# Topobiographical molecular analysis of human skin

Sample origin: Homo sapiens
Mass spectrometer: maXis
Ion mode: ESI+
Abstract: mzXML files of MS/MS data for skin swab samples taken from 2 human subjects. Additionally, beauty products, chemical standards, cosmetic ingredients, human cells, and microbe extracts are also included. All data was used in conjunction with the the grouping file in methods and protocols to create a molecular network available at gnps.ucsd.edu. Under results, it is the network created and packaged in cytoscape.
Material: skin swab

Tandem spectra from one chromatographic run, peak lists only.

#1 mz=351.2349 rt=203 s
127.0392 19
129.0931 26
149.1349 19
151.1015 19
205.1259 22
224.1016 19
229.1030 19
235.0927 100
236.0943 29
237.1147 28
239.0809 19
293.1375 74
294.1331 46
296.0712 19
296.6771 19
309.1834 19
315.1880 24
332.1816 40
333.1444 24
333.2047 26
349.1570 38
349.1948 66

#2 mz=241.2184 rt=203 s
105.0356 30
123.1163 16
124.1254 10
133.0023 10
133.0872 11
140.1434 10
153.1019 10
165.1287 11
166.0883 10
185.0885 11
191.0573 16
191.1442 11
194.0897 10
207.1042 10
207.1389 17
209.1554 10
221.0551 18
234.1232 10
237.0683 10
239.0894 100
239.1284 36
239.1631 11

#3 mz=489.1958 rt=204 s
100.9923 30
145.0171 100
147.0182 15
163.0282 77
179.0680 15
190.1239 13
211.0300 20
233.1597 14
251.0786 41
252.0794 35
255.0555 20
265.1468 24
273.0668 20
280.1528 19
291.0666 19
299.1411 16
311.2355 20
320.1344 16
329.1119 15
358.1651 15
365.2061 14
381.1028 15

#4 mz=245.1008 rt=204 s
100.9908 12
102.0613 7
105.0702 7
109.0302 7
115.0383 12
117.0366 7
119.0864 6
124.0456 7
133.0504 7
145.0172 11
155.0698 6
163.0286 15
181.0619 100
182.0647 11
187.1010 8
196.0800 7
207.0584 7
207.1280 8
209.1516 26
210.1569 14
215.0916 7
225.0879 10

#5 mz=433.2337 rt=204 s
111.0458 26
113.0608 33
132.0820 19
155.0699 100
156.1082 20
205.0974 33
214.1129 22
215.0741 19
217.1063 40
218.1057 31
233.0774 53
234.0741 33
245.0855 38
246.0889 19
272.1756 25
300.1680 41
345.1468 35
369.1227 19
386.1031 19
387.1705 19
389.1822 76
417.1870 38

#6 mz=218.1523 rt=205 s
101.0616 8
111.0445 15
117.0022 5
123.0819 4
125.0997 4
129.0544 35
130.0569 4
137.0990 5
147.0611 4
155.0695 5
155.1051 4
156.0709 7
157.0711 4
159.1211 4
161.0633 4
173.0792 7
183.0759 4
183.1029 7
185.0803 4
201.1122 100
202.1121 9
203.1140 4

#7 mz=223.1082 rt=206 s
91.0578 48
97.9672 45
105.0651 52
125.0597 52
126.0244 52
133.1016 100
148.8339 52
155.9666 45
156.0809 45
157.0536 55
165.0929 48
177.0944 50
182.0711 57
183.9567 45
185.0776 57
186.0771 48
187.1282 52
188.0842 45
189.0862 45
206.1495 48
207.0354 57
221.0880 66

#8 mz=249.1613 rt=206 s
123.0797 69
139.0382 100
149.0596 86
167.1054 79
168.1007 86
179.0626 76
189.0600 86
191.1012 76
202.0844 66
207.0526 100
213.1016 76
216.1427 83
228.0688 93
229.0999 93
232.1224 76
233.1141 83
233.1596 69
238.0918 83
247.1336 52

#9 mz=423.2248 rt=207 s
105.0722 5
128.1178 6
137.1060 6
141.0854 11
166.0878 6
209.0775 9
221.0905 7
223.0937 100
224.1018 13
225.1111 40
226.1133 8
239.0685 6
241.1381 5
271.1637 5
275.0674 5
295.1651 6
309.1267 6
320.1415 5
383.1044 8
414.7581 6
421.1520 8
421.2446 8

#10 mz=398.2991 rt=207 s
103.0753 100
104.0783 22
129.0909 51
133.0854 23
135.0810 14
147.1010 84
148.1071 14
173.1157 59
175.0908 13
177.1106 22
185.1100 12
191.1294 28
217.1436 25
219.1023 13
221.0846 12
235.1527 17
259.0820 14
261.1679 14
277.0907 13
381.2466 49
382.2546 24
390.1810 10

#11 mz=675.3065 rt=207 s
125.0597 13
137.0574 10
151.0387 100
152.0394 13
163.0777 7
169.0471 10
173.0987 7
181.0464 17
203.1018 10
207.1168 7
253.0652 8
277.0675 8
313.0912 73
314.0959 14
327.1590 12
337.1003 18
365.1356 20
379.2341 8
415.2261 7
519.1534 7
523.4480 8
571.3195 7

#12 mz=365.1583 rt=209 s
117.0581 100
123.0428 50
132.1026 52
143.1048 55
167.0736 64
181.0770 57
223.1381 52
251.2015 52
269.0722 52
272.0419 64
277.0893 55
278.1030 57
282.0963 61
284.1974 55
291.1985 75
299.0757 55
313.1043 75
330.1804 80
333.6652 66
349.2413 52
363.1752 89
363.2107 84
